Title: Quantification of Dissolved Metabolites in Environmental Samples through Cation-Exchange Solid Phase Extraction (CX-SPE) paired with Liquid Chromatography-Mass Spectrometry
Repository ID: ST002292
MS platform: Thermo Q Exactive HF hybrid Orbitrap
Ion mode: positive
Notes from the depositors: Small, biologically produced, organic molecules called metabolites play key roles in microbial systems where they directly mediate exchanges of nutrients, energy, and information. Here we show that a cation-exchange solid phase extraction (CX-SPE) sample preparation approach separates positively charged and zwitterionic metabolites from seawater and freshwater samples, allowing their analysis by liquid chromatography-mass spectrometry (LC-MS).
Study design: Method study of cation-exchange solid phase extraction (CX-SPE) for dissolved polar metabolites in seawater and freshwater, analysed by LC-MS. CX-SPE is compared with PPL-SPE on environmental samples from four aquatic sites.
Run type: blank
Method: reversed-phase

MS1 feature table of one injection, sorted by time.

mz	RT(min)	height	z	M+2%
364.343	11.36	1.6e5	1	-
369.298	11.36	6.6e4	-	-
392.374	11.36	4.0e4	-	-
356.353	11.37	4.8e4	-	-
348.290	11.38	1.3e5	1	-
102.042	11.38	7.9e4	-	-
305.248	11.38	6.2e4	-	-
452.233	11.38	4.8e4	-	-
320.259	11.38	1.1e5	1	-
167.549	11.38	1.1e5	-	-
281.248	11.38	7.4e4	-	-
263.237	11.38	5.7e4	-	-
181.014	11.38	4.9e4	-	-
171.985	11.38	4.3e4	-	-
94.546	11.39	1.2e5	-	-
448.291	11.39	6.9e4	-	-
403.233	11.41	2.1e5	1	-
425.215	11.41	7.8e4	-	-
181.014	11.41	5.6e4	-	-
340.264	11.42	1.7e5	1	-
124.041	11.42	1.0e5	-	-
149.035	11.42	4.4e4	-	-
114.018	11.43	2.9e5	-	-
181.014	11.43	5.5e4	-	-
131.553	11.45	4.6e4	-	-
253.147	11.46	6.7e4	-	-
429.250	11.46	6.6e4	-	-
464.259	11.46	4.0e4	-	-
257.227	11.47	1.1e5	1	-
455.249	11.47	5.5e4	-	-
212.120	11.47	4.7e4	-	-
222.541	11.48	6.3e4	-	-
213.012	11.48	5.5e4	-	-
232.633	11.48	4.7e4	-	-
331.285	11.48	8.8e4	-	-
181.015	11.48	5.5e4	-	-
226.146	11.49	2.1e5	2	-
102.092	11.49	1.8e5	-	-
415.237	11.49	7.5e4	-	-
239.237	11.49	4.4e4	-	-
268.882	11.49	3.9e4	-	-
416.276	11.50	4.2e4	-	-
313.274	11.50	3.9e4	-	-
181.014	11.51	5.3e4	-	-
336.326	11.51	4.1e4	-	-
188.564	11.51	2.9e5	-	-
95.050	11.51	1.9e5	-	-
466.411	11.52	5.5e4	-	-
280.264	11.55	7.2e4	-	-
181.015	11.55	5.9e4	-	-
562.287	11.56	6.0e4	-	-
222.540	11.57	6.1e4	-	-
169.009	11.58	8.4e4	-	-
386.125	11.58	7.3e4	-	-
171.993	11.58	3.8e4	-	-
273.222	11.59	4.1e4	-	-
181.015	11.60	6.2e4	-	-
203.114	11.61	5.3e4	-	-
340.300	11.61	5.1e4	-	-
111.522	11.61	4.3e4	-	-
336.326	11.61	9.0e4	-	-
102.092	11.62	1.6e5	-	-
286.225	11.62	5.7e4	-	-
124.041	11.62	9.9e4	-	-
285.222	11.63	2.7e5	-	-
129.041	11.63	1.4e5	-	-
328.300	11.63	4.5e4	-	-
94.546	11.64	1.1e5	-	-
183.988	11.65	3.8e4	-	-
209.077	11.66	1.1e5	-	-
124.041	11.67	1.0e5	-	-
181.014	11.68	6.6e4	-	-
200.008	11.69	2.4e5	-	-
102.027	11.69	8.8e4	-	-
102.092	11.70	1.4e5	-	-
102.041	11.70	7.0e4	-	-
222.541	11.71	6.0e4	-	-
188.564	11.72	2.8e5	-	-
352.300	11.72	4.8e4	-	-
181.015	11.73	5.8e4	-	-
111.522	11.73	4.6e4	-	-
94.546	11.73	1.3e5	-	-
441.243	11.73	4.3e4	-	-
305.248	11.74	1.6e5	1	-
251.047	11.75	4.2e4	-	-
188.564	11.76	2.8e5	-	-
181.015	11.76	6.4e4	-	-
183.989	11.76	4.3e4	-	-
476.280	11.77	5.9e4	-	-
102.025	11.77	5.2e4	-	-
102.092	11.78	1.7e5	-	-
103.034	11.79	4.8e4	-	-
463.131	11.80	2.5e5	1	19
445.121	11.80	1.2e5	-	-
508.190	11.80	1.1e5	1	-
94.546	11.80	1.0e5	-	-
485.113	11.80	8.7e4	-	-
297.083	11.80	8.2e4	-	-
371.102	11.80	8.1e4	-	-
223.064	11.80	8.0e4	-	-
181.015	11.80	6.2e4	-	-
222.649	11.82	5.0e4	-	-
265.253	11.83	8.7e4	-	-
420.290	11.83	8.3e4	1	-
304.691	11.83	5.6e4	-	-
408.243	11.83	4.0e4	-	-
386.306	11.85	3.9e4	-	-
111.522	11.86	3.9e4	-	-
358.368	11.87	4.7e4	-	-
188.564	11.88	2.7e5	-	-
132.035	11.88	3.8e4	-	-
403.306	11.89	2.1e5	1	-
95.050	11.89	1.8e5	-	-
247.013	11.89	6.1e4	-	-
171.138	11.89	2.9e5	1	-
448.364	11.89	1.8e5	1	-
94.546	11.89	1.1e5	-	-
406.275	11.90	4.6e4	-	-
241.643	11.90	4.5e4	-	-
188.564	11.91	2.9e5	-	-
222.542	11.91	6.0e4	-	-
111.522	11.93	4.4e4	-	-
282.280	11.94	2.9e5	1	-
181.015	11.95	7.2e4	-	-
110.519	11.95	8.4e4	-	-
94.546	11.96	1.1e5	-	-
342.316	11.96	4.2e4	-	-
352.321	11.97	1.6e5	1	-
270.279	11.97	1.2e5	1	-
315.253	11.97	4.2e4	-	-
181.014	11.98	6.4e4	-	-
326.306	11.99	7.4e4	-	-
324.843	12.00	4.9e4	-	-
377.248	12.00	1.7e5	1	-
368.238	12.00	6.5e4	-	-
382.227	12.00	4.3e4	-	-
124.041	12.01	9.3e4	-	-
223.160	12.01	5.9e4	-	-
102.092	12.02	1.5e5	-	-
353.121	12.02	7.7e4	-	-
111.522	12.02	3.8e4	-	-
123.545	12.02	1.5e5	-	-
276.913	12.02	1.3e5	-	-
172.116	12.02	3.9e4	-	-
109.522	12.03	1.2e5	-	-
130.522	12.03	8.3e4	-	-
102.092	12.04	1.7e5	-	-
423.244	12.05	1.1e5	1	-
181.014	12.05	5.7e4	-	-
452.279	12.05	6.1e4	-	-
94.547	12.06	9.0e4	-	-
451.275	12.07	1.6e5	-	-
181.015	12.07	6.3e4	-	-
356.316	12.10	9.2e4	-	-
181.014	12.10	6.6e4	-	-
359.316	12.11	1.2e5	-	-
443.269	12.11	9.7e4	-	-
228.106	12.11	4.4e4	-	-
341.305	12.11	4.3e4	-	-
209.077	12.12	1.0e5	-	-
367.246	12.12	6.3e4	-	-
94.546	12.12	1.5e5	-	-
183.989	12.13	4.2e4	-	-
310.311	12.14	8.3e4	-	-
479.097	12.14	1.3e5	1	-
368.295	12.15	3.9e4	-	-
181.015	12.16	7.2e4	-	-
143.562	12.16	4.5e4	-	-
115.016	12.16	1.8e5	-	-
354.316	12.17	5.4e4	-	-
102.092	12.18	1.8e5	-	-
181.015	12.18	6.5e4	-	-
124.042	12.19	7.8e4	-	-
209.077	12.19	9.1e4	-	-
308.295	12.20	1.1e5	1	-
409.281	12.20	6.3e4	-	-
362.237	12.20	4.5e4	-	-
549.417	12.20	3.9e4	-	-
435.281	12.20	5.2e4	-	-
336.326	12.20	4.7e4	-	-
183.989	12.20	3.9e4	-	-
354.337	12.21	1.1e5	1	-
128.037	12.22	4.0e4	-	-
94.546	12.22	9.8e4	-	-
377.230	12.22	5.3e4	-	-
102.092	12.24	1.7e5	-	-
111.522	12.24	4.9e4	-	-
505.391	12.24	7.4e4	2	-
380.295	12.24	6.2e4	-	-
124.042	12.25	8.5e4	-	-
384.326	12.25	8.2e4	1	-
520.313	12.25	5.8e4	-	-
445.320	12.26	3.9e4	-	-
427.369	12.26	1.2e5	1	-
423.244	12.26	1.1e5	1	-
263.612	12.26	9.4e4	2	-
222.543	12.26	6.5e4	-	-
284.127	12.26	3.9e4	-	-
483.378	12.27	6.4e4	2	-
505.322	12.27	5.6e4	-	-
115.517	12.27	3.9e4	-	-
188.564	12.27	2.7e5	-	-
481.416	12.27	5.4e4	-	-
428.199	12.27	5.0e4	-	-
102.092	12.28	1.7e5	-	-
209.077	12.28	1.2e5	-	-
479.097	12.29	2.3e5	1	-
181.015	12.29	7.1e4	-	-
296.295	12.29	4.3e4	-	-
461.364	12.30	4.9e4	-	-
183.989	12.31	3.9e4	-	-
181.014	12.32	7.6e4	-	-
366.316	12.32	4.4e4	-	-
111.522	12.32	3.9e4	-	-
95.050	12.33	1.8e5	-	-
266.885	12.34	4.1e4	-	-
356.332	12.34	3.9e4	-	-
102.042	12.35	7.3e4	-	-
181.015	12.35	8.0e4	-	-
372.145	12.37	4.7e4	-	-
111.522	12.37	4.6e4	-	-
188.564	12.37	2.8e5	-	-
91.030	12.37	1.5e5	-	-
332.332	12.38	3.9e4	-	-
209.077	12.39	9.3e4	-	-
368.332	12.40	5.1e4	-	-
345.086	12.40	3.9e4	-	-
138.996	12.40	1.3e5	-	-
111.522	12.40	4.4e4	-	-
384.327	12.40	4.4e4	-	-
181.015	12.41	7.7e4	-	-
188.564	12.43	2.5e5	-	-
224.012	12.43	9.2e4	-	-
102.027	12.43	7.8e4	-	-
222.544	12.44	6.2e4	-	-
209.573	12.44	4.4e4	-	-
181.015	12.46	7.0e4	-	-
124.041	12.48	9.2e4	-	-
183.989	12.48	3.8e4	-	-
94.546	12.49	1.3e5	-	-
102.088	12.50	3.9e4	-	-
95.050	12.50	1.4e5	-	-
462.343	12.50	7.1e4	-	-
467.299	12.50	4.5e4	-	-
181.015	12.52	7.6e4	-	-
334.311	12.52	6.9e4	-	-
371.102	12.52	1.2e5	-	-
101.980	12.52	4.9e4	-	-
582.208	12.52	4.3e4	-	-
596.474	12.53	4.4e4	-	-
111.538	12.53	3.9e4	-	-
236.173	12.53	8.0e4	-	-
212.033	12.53	7.9e4	-	-
215.659	12.53	4.7e4	-	-
129.555	12.55	5.7e4	-	-
183.989	12.55	4.9e4	-	-
111.522	12.56	4.5e4	-	-
102.092	12.56	1.6e5	-	-
552.448	12.58	5.5e4	-	-
355.369	12.58	4.2e4	-	-
437.296	12.59	2.1e5	1	-
405.279	12.59	1.3e5	1	-
288.939	12.59	7.2e4	-	-
408.309	12.59	6.7e4	-	-
198.185	12.59	4.5e4	-	-
396.269	12.59	4.3e4	-	-
226.180	12.59	2.0e5	1	-
431.385	12.59	1.5e5	1	-
237.175	12.59	6.4e4	-	-
229.200	12.59	5.8e4	-	-
209.154	12.60	8.2e4	-	-
102.028	12.61	6.6e4	-	-
380.332	12.61	4.5e4	-	-
102.042	12.62	8.6e4	-	-
298.311	12.62	1.4e5	-	-
181.015	12.63	9.0e4	-	-
188.564	12.64	2.5e5	-	-
508.422	12.64	1.4e5	1	-
548.301	12.64	4.2e4	-	-
476.323	12.65	6.7e4	-	-
337.330	12.65	4.4e4	-	-
111.522	12.66	5.4e4	-	-
324.327	12.66	6.2e4	-	-
180.990	12.66	4.1e4	-	-
297.279	12.67	6.0e4	-	-
312.943	12.67	4.3e4	-	-
102.092	12.70	1.5e5	-	-
247.152	12.70	4.2e4	-	-
116.107	12.70	4.1e4	-	-
390.322	12.70	8.8e4	-	-
283.264	12.70	8.0e4	-	-
102.041	12.71	7.1e4	-	-
173.133	12.71	5.0e4	-	-
464.395	12.71	2.2e5	1	-
95.050	12.71	1.3e5	-	-
191.143	12.71	5.4e4	-	-
193.159	12.71	4.8e4	-	-
181.159	12.71	4.3e4	-	-
188.564	12.72	2.9e5	-	-
431.385	12.72	1.9e5	1	-
198.185	12.72	7.5e4	-	-
163.148	12.72	4.4e4	-	-
226.180	12.72	2.5e5	1	-
384.348	12.72	1.2e5	1	-
209.154	12.72	1.1e5	-	-
408.309	12.72	9.4e4	-	-
278.911	12.72	9.1e4	-	-
95.086	12.72	5.2e4	-	-
211.170	12.73	4.6e4	-	-
181.014	12.73	8.0e4	-	-
317.940	12.73	4.0e4	-	-
109.524	12.74	3.9e4	-	-
410.363	12.75	8.7e4	1	-
184.038	12.75	6.8e4	-	-
513.057	12.76	3.8e4	-	-
102.092	12.77	1.4e5	-	-
326.379	12.77	1.0e5	-	-
209.043	12.77	2.4e5	-	-
382.347	12.79	4.3e4	-	-
403.342	12.79	3.9e4	-	-
109.023	12.80	2.7e5	-	-
420.369	12.80	2.5e5	1	-
188.564	12.80	2.4e5	-	-
534.438	12.80	7.3e4	-	-
425.324	12.80	4.5e4	-	-
183.989	12.80	3.9e4	-	-
95.050	12.81	1.3e5	-	-
324.327	12.81	6.5e4	-	-
274.090	12.82	3.9e4	-	-
188.564	12.82	2.6e5	-	-
102.092	12.83	1.6e5	-	-
209.037	12.83	4.6e4	-	-
209.077	12.83	9.6e4	-	-
370.347	12.83	3.8e4	-	-
181.015	12.85	8.9e4	-	-
209.573	12.85	4.0e4	-	-
130.534	12.87	1.7e5	-	-
490.411	12.87	1.3e5	1	-
378.222	12.87	1.2e5	1	-
101.980	12.87	5.0e4	-	-
386.342	12.88	2.9e5	1	-
102.092	12.88	1.5e5	-	-
222.547	12.88	5.0e4	-	-
326.379	12.89	1.5e5	1	-
326.342	12.89	5.2e4	-	-
183.989	12.90	4.8e4	-	-
116.015	12.91	1.2e5	-	-
286.942	12.91	1.8e5	-	-
362.342	12.91	4.7e4	-	-
421.293	12.92	2.0e5	1	-
371.316	12.92	8.9e4	-	-
393.298	12.92	4.2e4	-	-
416.338	12.93	1.0e5	1	-
102.088	12.93	4.2e4	-	-
101.980	12.94	6.5e4	-	-
188.564	12.95	2.5e5	-	-
102.092	12.95	1.5e5	-	-
446.385	12.95	1.3e5	1	-
111.522	12.95	5.4e4	-	-
383.400	12.96	3.8e4	-	-
95.050	12.97	1.2e5	-	-
181.015	12.97	9.5e4	-	-
394.347	12.97	4.0e4	-	-
309.908	13.00	6.4e4	-	-
188.564	13.01	2.5e5	-	-
288.039	13.01	6.4e4	-	-
183.989	13.02	4.7e4	-	-
102.092	13.03	1.4e5	-	-
188.564	13.04	2.3e5	-	-
510.280	13.06	2.9e5	1	-
555.338	13.06	1.0e5	1	-
110.521	13.06	9.5e4	-	-
527.307	13.06	7.9e4	1	-
111.541	13.07	2.4e5	-	-
188.564	13.07	1.9e5	-	-
94.546	13.07	1.2e5	-	-
111.522	13.07	7.1e4	-	-
143.562	13.07	6.0e4	-	-
383.400	13.07	1.8e5	1	-
242.199	13.07	6.4e4	-	-
215.980	13.07	5.1e4	-	-
422.295	13.08	2.0e5	1	-
102.092	13.08	1.5e5	-	-
95.050	13.08	1.4e5	-	-
237.661	13.08	1.1e5	2	-
113.036	13.08	7.8e4	-	-
303.305	13.08	5.7e4	-	-
95.061	13.08	5.1e4	-	-
268.264	13.08	4.2e4	-	-
222.547	13.08	7.2e4	-	-
123.548	13.08	4.9e4	-	-
467.266	13.08	4.4e4	-	-
252.185	13.08	3.9e4	-	-
143.061	13.09	2.7e5	-	-
188.564	13.09	2.3e5	-	-
413.267	13.09	1.6e5	1	-
360.324	13.09	1.2e5	-	-
463.321	13.09	1.2e5	-	-
465.269	13.09	5.3e4	-	-
453.293	13.09	5.2e4	-	-
